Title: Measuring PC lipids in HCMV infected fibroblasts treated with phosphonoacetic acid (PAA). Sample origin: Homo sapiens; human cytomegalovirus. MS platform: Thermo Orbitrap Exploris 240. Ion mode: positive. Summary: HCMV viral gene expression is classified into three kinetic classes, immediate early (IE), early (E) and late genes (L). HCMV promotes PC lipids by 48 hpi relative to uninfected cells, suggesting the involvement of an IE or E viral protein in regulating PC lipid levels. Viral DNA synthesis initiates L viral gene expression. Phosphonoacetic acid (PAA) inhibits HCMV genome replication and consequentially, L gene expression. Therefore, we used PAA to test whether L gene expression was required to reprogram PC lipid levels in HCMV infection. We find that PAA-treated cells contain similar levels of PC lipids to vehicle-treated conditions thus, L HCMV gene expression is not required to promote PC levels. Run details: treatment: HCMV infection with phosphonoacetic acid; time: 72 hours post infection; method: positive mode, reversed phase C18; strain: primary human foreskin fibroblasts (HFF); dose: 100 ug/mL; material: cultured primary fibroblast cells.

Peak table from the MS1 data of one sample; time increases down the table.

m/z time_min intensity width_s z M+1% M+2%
906.5724 5.76 5.1e5 7 - - -
494.3600 5.80 4.1e5 4 - - -
520.3995 5.80 3.3e5 24 - - -
748.5489 5.82 7.7e5 7 1 58 -
560.4302 5.82 3.4e5 20 - - -
834.2391 5.82 2.8e5 8 - - -
453.3667 5.84 4.5e5 22 - - -
549.2406 5.84 3.2e5 22 - - -
821.5211 5.85 5.8e5 23 - - -
430.3890 5.85 4.7e5 23 - - -
430.9134 5.85 3.1e5 12 - - -
431.2375 5.87 5.8e5 31 - - -
685.2035 5.88 4.6e5 8 - - -
546.4147 5.88 4.3e5 14 - - -
458.4203 5.88 3.9e5 25 - - -
202.1801 5.90 3.0e5 18 - - -
750.6008 5.92 3.3e5 7 - - -
564.4250 5.92 2.9e5 18 - - -
439.4617 5.92 2.2e5 19 - - -
783.5743 5.93 3.9e5 25 1 68 -
444.4048 5.95 5.7e5 5 - - -
481.3984 5.95 4.3e5 25 - - -
209.0809 5.95 2.6e5 5 - - -
571.3970 5.96 5.8e5 5 - - -
369.3516 5.96 5.4e5 4 - - -
961.6743 5.96 4.5e5 4 - - -
532.3993 5.96 3.9e5 24 - - -
472.4359 5.98 5.9e5 26 - - -
722.5320 5.98 4.5e5 12 - - -
862.6244 6.00 6.5e5 4 1 50 -
532.4357 6.00 3.7e5 13 - - -
493.4241 6.00 3.5e5 20 - - -
506.3394 6.00 2.4e5 12 - - -
259.1901 6.01 2.2e5 8 - - -
369.3362 6.03 5.6e5 4 - - -
548.3860 6.03 3.4e5 13 - - -
592.4568 6.03 2.9e5 18 - - -
544.4358 6.03 2.8e5 9 - - -
212.2009 6.04 4.9e5 46 - - -
405.2998 6.04 2.0e5 7 - - -
591.4364 6.06 6.1e5 19 - - -
360.3235 6.06 4.3e5 9 - - -
321.3150 6.06 2.9e5 6 - - -
257.1874 6.06 2.6e5 6 - - -
397.4152 6.06 2.2e5 4 - - -
762.5286 6.06 2.0e5 4 - - -
491.3924 6.06 1.8e5 11 - - -
230.2114 6.06 1.7e5 9 - - -
1083.6963 6.08 8.1e5 6 - - -
1082.6922 6.08 7.1e5 6 - - -
558.4722 6.08 4.9e5 4 - - -
606.4489 6.08 4.2e5 10 1 47 -
911.7507 6.08 3.2e5 6 - - -
228.2323 6.08 1.7e5 35 - - -
237.1637 6.09 4.3e5 45 - - -
430.9135 6.09 2.5e5 22 - - -
760.5487 6.09 1.7e5 14 - - -
294.9389 6.09 1.6e5 15 - - -
673.5272 6.11 7.6e5 7 1 40 -
969.7914 6.11 2.5e5 6 - - -
698.2546 6.11 1.9e5 23 - - -
367.2632 6.12 2.9e5 14 - - -
769.4988 6.14 7.2e5 8 1 35 -
719.5691 6.14 4.5e5 6 - - -
355.0697 6.14 1.9e5 8 - - -
834.5931 6.14 1.7e5 4 - - -
437.3450 6.14 1.5e5 12 - - -
756.6501 6.14 1.5e5 12 - - -
563.4051 6.14 1.1e5 13 - - -
764.5436 6.16 6.9e5 7 1 49 -
338.2843 6.16 5.0e5 22 - - -
747.5163 6.16 4.8e5 4 1 47 -
490.3159 6.16 4.6e5 14 - - -
791.4808 6.16 3.3e5 6 - - -
311.2581 6.16 2.4e5 6 - - -
761.2205 6.16 2.0e5 28 - - -
798.5613 6.16 1.8e5 9 - - -
549.3894 6.16 1.1e5 6 - - -
934.6401 6.17 6.4e5 6 1 58 -
423.3257 6.17 3.5e5 16 - - -
812.5429 6.17 3.2e5 8 - - -
802.5951 6.17 2.4e5 22 - - -
425.4464 6.17 2.4e5 18 - - -
736.5455 6.17 1.6e5 23 - - -
749.5517 6.17 1.4e5 13 - - -
424.8970 6.17 1.1e5 12 - - -
661.5279 6.19 3.0e5 5 - - -
468.4970 6.19 1.9e5 11 - - -
586.4390 6.19 1.2e5 4 - - -
506.4201 6.20 6.1e5 14 1 32 -
453.4778 6.20 3.6e5 15 - - -
556.2548 6.20 3.4e5 19 1 35 -
441.2976 6.20 2.8e5 10 1 47 -
1018.7349 6.20 2.0e5 5 - - -
226.2166 6.20 1.5e5 34 - - -
976.6863 6.20 1.3e5 4 - - -
865.4966 6.22 4.9e5 5 1 53 -
853.4816 6.22 2.4e5 5 1 45 -
497.3814 6.22 1.8e5 13 - - -
1001.4722 6.22 1.6e5 5 - - -
831.4992 6.24 7.4e5 5 1 37 -
520.4358 6.24 7.1e5 11 1 31 -
549.4874 6.24 6.1e5 5 1 44 -
850.2507 6.24 3.5e5 5 1 68 -
831.5743 6.24 2.0e5 11 - - -
729.5067 6.24 1.8e5 8 - - -
775.5675 6.24 1.5e5 19 - - -
859.4856 6.24 1.2e5 6 - - -
906.2594 6.24 9.8e4 5 - - -
821.5314 6.25 5.3e5 6 1 45 -
809.5173 6.25 3.8e5 5 1 62 -
816.5746 6.25 3.8e5 5 - - -
664.4911 6.25 2.5e5 9 - - -
762.5637 6.25 2.4e5 5 - - -
678.4979 6.25 1.9e5 9 - - -
385.2740 6.25 1.5e5 9 - - -
240.2320 6.25 8.5e4 13 - - -
795.5149 6.27 6.1e5 8 1 56 -
625.3814 6.27 4.7e5 13 - - -
1040.6733 6.27 4.5e5 4 - - -
1062.6552 6.27 3.6e5 4 - - -
773.5315 6.27 3.0e5 7 1 45 -
698.4715 6.27 2.5e5 9 - - -
1203.7328 6.27 1.9e5 4 - - -
716.2283 6.27 1.5e5 5 - - -
467.4935 6.28 3.6e5 15 - - -
817.4965 6.28 3.1e5 6 1 62 -
1181.7516 6.28 3.0e5 4 - - -
684.4553 6.28 2.3e5 13 1 69 -
772.5471 6.28 1.7e5 12 - - -
282.2215 6.28 1.3e5 22 - - -
841.4969 6.28 1.1e5 9 - - -
717.5541 6.30 2.9e5 8 - - -
804.6116 6.30 2.6e5 7 1 69 -
783.5143 6.30 1.9e5 5 - - -
778.5588 6.30 1.7e5 5 - - -
337.2740 6.30 1.4e5 11 - - -
755.5207 6.30 1.2e5 10 - - -
805.4959 6.30 1.2e5 5 - - -
879.4969 6.32 6.8e5 6 1 63 -
750.5618 6.32 5.8e5 19 - - -
814.5595 6.32 3.8e5 8 1 46 -
905.5134 6.32 3.0e5 13 - - -
1170.7439 6.32 2.8e5 7 1 104 -
1015.4712 6.32 2.0e5 6 - - -
873.4866 6.32 1.9e5 5 - - -
531.4618 6.32 1.1e5 8 - - -
900.5597 6.33 3.8e5 5 1 43 -
864.5736 6.33 1.6e5 9 - - -
894.6062 6.33 1.6e5 8 - - -
936.6545 6.33 1.5e5 4 - - -
599.5032 6.35 3.6e5 6 1 44 -
903.4970 6.35 3.1e5 5 1 56 -
1188.7426 6.35 1.5e5 6 - - -
1183.7392 6.35 1.5e5 7 - - -
550.5308 6.35 1.5e5 9 - - -
1062.6333 6.36 7.2e5 4 1 60 -
1182.6328 6.36 3.9e5 4 1 57 -
463.4258 6.36 3.6e5 12 - - -
433.3309 6.36 3.0e5 12 - - -
642.4081 6.36 2.7e5 11 - - -
355.0700 6.36 1.3e5 7 - - -
564.5463 6.36 1.2e5 11 - - -
611.1845 6.36 1.1e5 9 - - -
236.1725 6.36 1.1e5 7 - - -
712.4863 6.38 7.5e5 7 1 41 -
749.5315 6.38 6.8e5 5 1 40 -
833.5004 6.38 4.0e5 6 1 35 -
793.4971 6.38 3.2e5 7 1 54 -
850.6511 6.38 2.4e5 9 - - -
731.5224 6.38 2.2e5 6 - - -
1199.0828 6.38 1.9e5 4 - - -
1193.7398 6.38 1.8e5 7 - - -
626.3848 6.38 1.8e5 5 - - -
217.1071 6.38 1.6e5 12 - - -
604.4486 6.38 1.5e5 9 - - -
720.5535 6.38 1.2e5 5 - - -
1189.0774 6.38 1.0e5 6 - - -
518.3835 6.38 8.1e4 9 - - -
926.5753 6.40 6.4e5 5 1 50 -
313.2738 6.40 3.1e5 7 - - -
800.5790 6.40 1.6e5 22 - - -
816.5742 6.41 3.8e5 12 1 62 -
608.4648 6.41 3.8e5 10 1 39 -
1004.6819 6.41 3.0e5 5 - - -
845.5285 6.41 2.9e5 16 - - -
534.4512 6.41 2.0e5 19 - - -
923.5020 6.43 4.9e5 4 - - -
840.5729 6.43 4.3e5 20 1 52 -
986.6690 6.43 3.7e5 4 - - -
764.5439 6.43 2.8e5 6 - - -
1065.4872 6.43 2.7e5 5 - - -
944.6219 6.43 2.2e5 6 - - -
724.4891 6.43 1.9e5 15 - - -
945.4867 6.43 1.9e5 6 - - -
822.5324 6.43 1.6e5 5 - - -
714.5065 6.43 1.1e5 7 - - -
734.4962 6.45 5.5e5 16 1 55 -
738.5643 6.45 3.7e5 7 1 50 -
340.3573 6.45 3.5e5 12 - - -
317.2410 6.45 2.3e5 24 - - -
1046.7287 6.45 2.3e5 4 - - -
618.4645 6.45 1.5e5 11 - - -
836.4629 6.46 4.6e5 9 - - -
437.3598 6.46 3.3e5 4 - - -
955.4868 6.46 2.8e5 7 - - -
761.5881 6.46 2.0e5 24 - - -
481.3983 6.46 1.7e5 7 - - -
256.0461 6.46 1.7e5 38 - - -
834.6217 6.48 7.4e5 5 1 52 -
757.5378 6.48 6.2e5 10 1 47 -
862.6536 6.48 4.9e5 7 1 56 -
848.6375 6.48 4.4e5 7 1 55 -
813.5033 6.48 3.8e5 6 - - -
835.4860 6.48 2.5e5 11 - - -
760.5467 6.48 2.0e5 4 - - -
1048.6748 6.49 7.5e5 5 - - -
1027.6965 6.49 3.6e5 4 - - -
828.5599 6.49 3.5e5 5 - - -
859.5151 6.49 3.5e5 5 1 39 -
698.5555 6.49 1.9e5 5 - - -
744.5172 6.49 1.3e5 9 - - -
739.5135 6.49 9.6e4 8 - - -
662.4754 6.51 6.9e5 6 1 44 -
928.5904 6.51 6.7e5 5 1 39 -
551.5028 6.51 3.3e5 4 - - -
811.5320 6.51 2.9e5 4 - - -
866.5754 6.51 2.9e5 7 - - -
890.5758 6.51 2.7e5 6 - - -
708.5541 6.51 2.5e5 10 - - -
662.5117 6.51 1.5e5 10 - - -
809.5175 6.51 1.3e5 10 - - -
955.5257 6.51 1.2e5 4 - - -
240.2686 6.53 6.8e5 5 - - -
900.5801 6.53 4.9e5 4 - - -
963.7460 6.53 3.9e5 4 - - -
921.6984 6.53 3.6e5 5 - - -
925.2712 6.53 2.6e5 4 - - -
756.4791 6.53 2.4e5 13 - - -
837.4664 6.53 2.0e5 10 - - -
842.5879 6.53 2.0e5 21 - - -
895.5298 6.53 1.2e5 6 - - -
303.2254 6.53 1.2e5 25 - - -
1277.7716 6.54 2.0e5 4 - - -
640.5876 6.54 1.5e5 8 - - -
592.4563 6.54 1.3e5 12 - - -
808.5128 6.56 3.4e5 11 - - -
489.3130 6.56 2.3e5 9 - - -
796.5110 6.56 2.1e5 6 - - -
782.4960 6.56 1.7e5 16 - - -
711.5408 6.57 7.6e5 7 1 64 -
601.5189 6.57 4.4e5 13 1 40 -
686.2012 6.57 2.0e5 28 - - -
888.6687 6.57 1.2e5 7 - - -
481.3982 6.57 1.1e5 10 - - -
823.5458 6.59 6.8e5 6 - - -
563.4666 6.59 6.4e5 7 1 54 -
883.5300 6.59 6.0e5 14 1 56 -
801.5632 6.59 4.1e5 3 - - -
875.5018 6.59 3.3e5 4 - - -
765.5780 6.59 3.1e5 14 - - -
896.6218 6.59 2.8e5 5 - - -
938.6694 6.59 2.8e5 4 1 56 -
802.5955 6.59 2.6e5 12 1 57 -
786.6007 6.59 2.3e5 13 - - -
548.5033 6.59 2.2e5 4 - - -
834.5273 6.59 2.0e5 10 - - -
741.5510 6.59 1.8e5 8 - - -
493.4243 6.59 1.5e5 12 - - -
689.4942 6.61 5.4e5 11 - - -
742.4785 6.61 4.3e5 11 1 68 -
650.5721 6.61 2.8e5 6 - - -
811.4821 6.61 2.1e5 11 - - -
760.5124 6.62 4.7e5 17 - - -
734.5692 6.62 4.0e5 11 1 70 -
998.4541 6.62 1.4e5 8 - - -
716.5663 6.64 4.7e5 4 1 47 -
710.4729 6.64 3.1e5 8 - - -
824.5478 6.64 2.7e5 10 - - -
748.5127 6.64 1.5e5 12 - - -
210.2046 6.64 1.4e5 8 - - -
266.2842 6.65 4.2e5 5 - - -
712.4909 6.65 3.9e5 6 - - -
841.5710 6.65 3.5e5 5 - - -
864.6397 6.67 4.3e5 5 - - -
610.1841 6.67 3.3e5 8 1 52 -
462.1465 6.67 2.8e5 4 - - -
559.5173 6.67 2.7e5 5 - - -
766.5362 6.67 2.6e5 7 - - -
429.0886 6.67 1.8e5 5 - - -
724.6933 6.67 1.8e5 7 - - -
922.6375 6.69 6.2e5 6 1 38 -
964.6845 6.69 5.5e5 6 1 92 -
901.5190 6.69 5.2e5 6 1 70 -
950.6683 6.69 4.3e5 4 - - -
652.6347 6.69 3.6e5 5 - - -
1043.5032 6.69 3.5e5 5 - - -
445.1198 6.69 3.5e5 5 - - -
710.6768 6.69 2.3e5 6 - - -
581.5728 6.69 2.0e5 5 - - -
892.5920 6.69 1.4e5 7 - - -
771.5146 6.70 6.8e5 5 - - -
888.4950 6.70 4.8e5 7 - - -
928.5901 6.72 6.4e5 5 - - -
762.5050 6.72 3.3e5 5 - - -
988.6846 6.73 4.8e5 4 - - -
721.5848 6.73 4.6e5 6 - - -
946.6369 6.73 3.8e5 4 - - -
751.5653 6.73 3.4e5 6 - - -
786.5269 6.73 3.4e5 14 - - -
531.4079 6.73 3.2e5 6 - - -
716.5779 6.73 1.9e5 4 - - -
768.4934 6.75 4.4e5 18 - - -
784.5846 6.75 2.7e5 9 - - -
801.6918 6.77 7.9e5 4 - - -
787.5282 6.77 5.6e5 7 - - -
717.5255 6.77 4.7e5 25 - - -
925.5187 6.77 3.8e5 7 1 69 -
1076.8412 6.78 8.1e5 5 2 122 -
774.5751 6.78 6.2e5 9 - - -
739.5095 6.78 5.9e5 9 - - -
664.5271 6.80 7.2e5 9 - - -
793.5438 6.80 6.5e5 10 2 70 -
739.5389 6.80 4.4e5 7 - - -
310.2312 6.80 2.8e5 20 - - -
715.5097 6.81 5.3e5 9 - - -
806.4923 6.81 4.6e5 12 - - -
883.6542 6.81 4.0e5 5 - - -
688.4302 6.81 3.9e5 13 - - -
728.5667 6.83 5.4e5 7 - - -
997.5075 6.83 3.9e5 6 - - -
760.5854 6.83 3.6e5 7 - - -
436.3252 6.85 3.7e5 8 - - -
789.5758 6.86 7.2e5 6 - - -
764.5325 6.86 6.9e5 10 - - -
863.6477 6.86 5.0e5 8 - - -
664.4916 6.86 5.0e5 5 - - -
877.6652 6.86 5.0e5 4 - - -
798.5260 6.86 4.2e5 7 - - -
807.4960 6.86 2.2e5 6 - - -
802.5348 6.88 4.8e5 12 - - -
772.5486 6.88 3.4e5 5 - - -
834.2397 6.88 3.0e5 6 - - -
766.5965 6.89 5.8e5 10 - - -
813.5758 6.89 4.3e5 5 - - -
257.1876 6.89 2.7e5 10 - - -
710.5501 6.89 2.5e5 7 - - -
799.5916 6.91 2.1e5 4 - - -
751.5717 6.93 6.2e5 7 - - -
858.5260 6.93 6.0e5 10 - - -
636.4961 6.93 5.7e5 12 - - -
811.5309 6.93 5.6e5 12 - - -
834.5260 6.93 4.6e5 10 - - -
888.4946 6.93 4.6e5 8 - - -
760.2204 6.93 4.5e5 15 - - -
586.5041 6.93 4.1e5 7 - - -
663.4537 6.93 3.4e5 11 - - -
813.4982 6.93 3.2e5 5 - - -
491.4571 6.93 3.1e5 10 - - -
714.5063 6.94 8.1e5 16 - - -
861.6335 6.94 4.5e5 6 - - -
830.5694 6.94 4.4e5 8 - - -
903.6793 6.96 8.2e5 6 1 61 -
875.6484 6.96 6.1e5 3 - - -
889.6634 6.96 6.0e5 5 1 86 -
894.6057 6.96 3.7e5 8 - - -
296.2154 6.99 7.5e5 50 - - -
832.5078 6.99 3.4e5 9 - - -
678.5438 6.99 3.2e5 5 - - -
1194.8178 7.02 8.2e5 5 - - -
822.5254 7.02 3.9e5 9 - - -
691.5468 7.04 4.7e5 11 - - -
744.0478 7.08 5.9e5 7 - - -
828.5513 7.10 7.4e5 7 - - -
1512.1002 7.15 6.5e5 9 - - -
842.6260 7.18 7.7e5 9 - - -
1357.8318 7.18 6.9e5 5 1 100 -
798.5289 7.18 5.5e5 10 - - -
200.2009 7.18 4.4e5 14 - - -
821.5278 7.20 3.9e5 8 - - -
705.5618 7.20 3.8e5 11 - - -
791.5914 7.21 3.7e5 4 - - -
1524.1006 7.23 7.5e5 7 1 108 -
826.6028 7.23 5.8e5 6 - - -
285.2981 7.23 5.1e5 14 - - -
810.4998 7.23 4.7e5 4 - - -
702.5418 7.23 3.3e5 5 - - -
1546.0846 7.24 5.2e5 8 1 122 -
1479.1192 7.24 4.0e5 8 - - -
719.6063 7.26 6.3e5 5 - - -
490.3896 7.26 3.0e5 7 - - -
728.6029 7.28 7.1e5 4 - - -
696.4938 7.28 5.5e5 6 - - -
714.5423 7.28 4.8e5 12 - - -
828.5137 7.28 4.7e5 9 - - -
848.5401 7.28 3.7e5 9 - - -
1106.7571 7.29 7.6e5 5 1 58 -
1504.1323 7.29 7.0e5 8 1 115 -
1128.7366 7.29 5.7e5 6 1 61 -
877.6640 7.29 4.7e5 8 - - -
